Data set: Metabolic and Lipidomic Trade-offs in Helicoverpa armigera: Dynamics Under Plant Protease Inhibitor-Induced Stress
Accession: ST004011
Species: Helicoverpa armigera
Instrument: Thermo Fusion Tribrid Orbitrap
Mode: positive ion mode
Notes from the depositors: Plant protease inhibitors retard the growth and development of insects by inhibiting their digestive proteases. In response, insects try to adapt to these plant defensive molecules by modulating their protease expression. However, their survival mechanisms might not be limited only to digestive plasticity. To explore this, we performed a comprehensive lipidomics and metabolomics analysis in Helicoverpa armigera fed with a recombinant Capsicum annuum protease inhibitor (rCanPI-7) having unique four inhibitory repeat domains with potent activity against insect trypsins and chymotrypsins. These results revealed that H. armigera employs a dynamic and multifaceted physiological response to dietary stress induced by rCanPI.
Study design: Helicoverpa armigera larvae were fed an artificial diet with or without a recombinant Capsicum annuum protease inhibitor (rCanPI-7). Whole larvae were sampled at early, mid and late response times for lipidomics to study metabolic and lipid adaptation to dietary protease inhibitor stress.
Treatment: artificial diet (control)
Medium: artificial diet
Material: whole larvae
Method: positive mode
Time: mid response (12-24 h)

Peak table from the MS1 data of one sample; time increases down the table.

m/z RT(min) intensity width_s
275.1986 0.94 2.9e5 22
469.2739 0.94 2.8e5 11
441.1282 0.94 2.2e5 11
355.2430 0.94 1.9e5 11
536.2928 0.94 1.9e5 13
269.1131 0.94 1.3e5 9
467.2012 0.94 1.1e5 9
277.1892 0.94 1.1e5 7
356.2771 0.94 1.0e5 13
393.1644 0.94 9.9e4 11
266.1499 0.94 9.1e4 9
446.2733 0.94 8.7e4 18
281.1700 0.94 8.6e4 7
502.2406 0.94 8.4e4 7
941.5052 0.94 7.9e4 9
501.2095 0.94 7.8e4 9
516.3285 0.94 7.3e4 7
485.2360 0.94 7.0e4 11
283.1156 0.94 6.1e4 11
492.3135 0.94 6.0e4 15
273.1831 0.94 5.9e4 16
347.1596 0.94 5.8e4 9
782.5651 0.94 5.7e4 15
439.2541 0.94 5.3e4 7
325.1753 0.94 5.1e4 15
289.1779 0.94 5.1e4 13
265.1781 0.94 5.1e4 18
374.2876 0.94 4.4e4 11
429.0859 0.94 4.2e4 16
475.2771 0.97 1.2e6 9
432.2352 0.97 1.1e6 13
313.2351 0.97 1.1e6 11
260.2566 0.97 7.4e5 7
447.2801 0.97 5.2e5 11
315.2508 0.97 3.4e5 13
409.1594 0.97 3.2e5 11
331.2456 0.97 3.1e5 11
369.1673 0.97 3.0e5 9
515.2586 0.97 2.9e5 9
281.1001 0.97 2.9e5 9
351.2118 0.97 2.7e5 15
540.2438 0.97 2.5e5 7
431.2149 0.97 2.4e5 9
494.3292 0.97 2.2e5 9
477.3027 0.97 2.2e5 11
394.2328 0.97 2.1e5 13
349.1752 0.97 2.0e5 13
499.2846 0.97 1.7e5 7
253.1392 0.97 1.3e5 9
412.3030 0.97 1.2e5 11
285.1537 0.97 1.2e5 7
255.1475 0.97 1.0e5 7
568.3414 0.97 8.1e4 9
511.3243 0.97 7.9e4 18
376.3032 0.97 7.7e4 9
378.2586 0.97 7.7e4 7
418.2197 0.97 7.3e4 7
302.2668 0.97 7.2e4 7
409.2323 0.97 5.9e4 9
377.1700 0.97 5.8e4 9
263.0895 0.97 5.7e4 7
375.2092 0.97 5.3e4 11
304.2825 0.97 4.9e4 7
577.3633 0.97 4.8e4 15
253.1781 0.97 4.8e4 11
339.2144 0.97 4.7e4 11
352.3185 0.97 4.6e4 7
311.2560 0.97 4.6e4 9
500.2735 0.97 4.3e4 11
351.1907 1.00 7.3e5 9
574.2870 1.00 6.9e5 9
318.1889 1.00 6.0e5 13
572.2713 1.00 5.3e5 11
558.3133 1.00 4.9e5 9
556.3575 1.00 4.1e5 9
425.2272 1.00 4.1e5 20
556.2974 1.00 4.0e5 9
370.3290 1.00 3.2e5 14
258.2773 1.00 2.6e5 9
524.2698 1.00 2.0e5 11
356.1445 1.00 1.6e5 7
518.2825 1.00 9.0e4 11
323.2195 1.00 8.1e4 13
338.2667 1.00 5.5e4 18
305.2090 1.00 5.0e4 7
518.3207 1.03 1.1e6 11
348.3084 1.03 6.9e5 9
492.2689 1.03 4.5e5 11
445.3242 1.03 3.5e5 11
379.1855 1.03 2.6e5 14
381.2011 1.03 2.5e5 23
460.3602 1.03 2.3e5 11
396.2484 1.03 1.7e5 9
372.3080 1.03 7.9e4 7
423.2825 1.06 5.5e5 29
476.2736 1.06 4.2e5 12
358.2927 1.06 3.3e5 12
318.2867 1.06 3.1e5 9
383.2169 1.06 2.8e5 25
421.3144 1.06 2.5e5 7
507.2311 1.06 2.0e5 16
351.2505 1.06 1.9e5 18
414.2125 1.06 1.9e5 9
346.2565 1.06 1.5e5 12
369.2610 1.06 1.4e5 23
661.2706 1.06 1.3e5 12
301.1627 1.06 1.3e5 7
319.2956 1.06 1.3e5 12
486.3028 1.06 1.2e5 11
339.1179 1.06 1.2e5 7
449.2954 1.06 1.1e5 12
380.2746 1.06 1.0e5 9
445.2640 1.06 7.8e4 18
427.3137 1.09 1.0e6 11
274.2875 1.09 9.3e5 9
453.1643 1.09 8.9e5 12
274.2854 1.09 7.5e5 12
274.2901 1.09 6.3e5 9
356.2535 1.09 3.4e5 9
649.5221 1.09 3.1e5 9
274.0034 1.09 2.1e5 11
460.2664 1.09 1.8e5 12
398.2387 1.09 1.2e5 7
198.2203 1.09 1.1e5 11
384.3057 1.09 1.1e5 7
363.2115 1.09 1.1e5 18
340.2797 1.12 1.2e6 9
435.2114 1.12 9.0e5 12
275.2660 1.12 6.7e5 11
503.3081 1.12 3.9e5 9
341.1937 1.12 3.5e5 12
397.2558 1.12 2.5e5 11
414.2824 1.12 2.2e5 11
437.1906 1.12 2.1e5 7
419.2376 1.12 1.7e5 12
533.3372 1.12 1.0e5 18
489.3110 1.12 1.0e5 25
328.2460 1.12 8.8e4 16
371.2765 1.15 5.3e5 14
427.2429 1.15 4.7e5 16
442.3498 1.15 2.1e5 16
372.3448 1.15 1.2e5 18
275.6238 1.18 3.2e5 14
272.9305 1.18 3.0e5 14
274.2973 1.18 2.7e5 12
274.3044 1.18 2.3e5 11
423.2116 1.18 1.4e5 30
274.5402 1.18 1.3e5 14
384.2202 1.18 6.4e4 12
334.2928 1.20 4.5e5 11
411.2689 1.20 4.3e5 16
409.2534 1.20 1.8e5 23
359.1804 1.20 1.6e5 9
660.4563 1.20 1.2e5 7
357.1988 1.20 1.2e5 20
440.2744 1.20 1.1e5 11
482.3081 1.20 9.8e4 9
305.2094 1.20 9.8e4 11
399.2827 1.20 9.4e4 7
230.2463 1.20 8.2e4 9
375.1542 1.20 7.3e4 9
373.1726 1.20 5.7e4 20
387.1905 1.23 1.0e6 11
329.2412 1.23 5.7e5 11
425.1463 1.23 4.7e5 9
343.2931 1.23 3.1e5 9
475.2902 1.23 2.6e5 9
344.2772 1.23 1.9e5 11
440.3342 1.23 1.9e5 23
616.4298 1.23 1.8e5 7
432.2482 1.23 1.1e5 13
407.2377 1.23 1.0e5 14
381.2488 1.23 9.8e4 7
288.2514 1.23 7.9e4 9
485.2357 1.23 7.5e4 11
365.2750 1.23 6.9e4 9
275.1620 1.23 6.0e4 9
320.2157 1.23 5.7e4 9
504.3037 1.26 9.3e5 14
619.2842 1.26 2.3e5 14
359.2556 1.26 1.6e5 13
409.1722 1.26 1.5e5 11
494.2848 1.26 1.4e5 25
300.2875 1.26 1.4e5 14
351.2231 1.26 1.1e5 7
302.2666 1.26 7.9e4 9
559.3165 1.26 6.5e4 16
431.2279 1.26 4.3e4 7
408.2719 1.29 4.2e5 13
617.2661 1.29 3.7e5 14
367.2431 1.29 3.5e5 16
490.2890 1.29 1.2e5 14
639.2479 1.29 9.9e4 14
513.3981 1.29 9.7e4 11
542.2593 1.29 9.3e4 18
636.3106 1.29 9.2e4 13
470.3558 1.29 7.6e4 9
488.2724 1.29 6.8e4 16
288.2972 1.29 6.8e4 11
315.1571 1.29 5.6e4 9
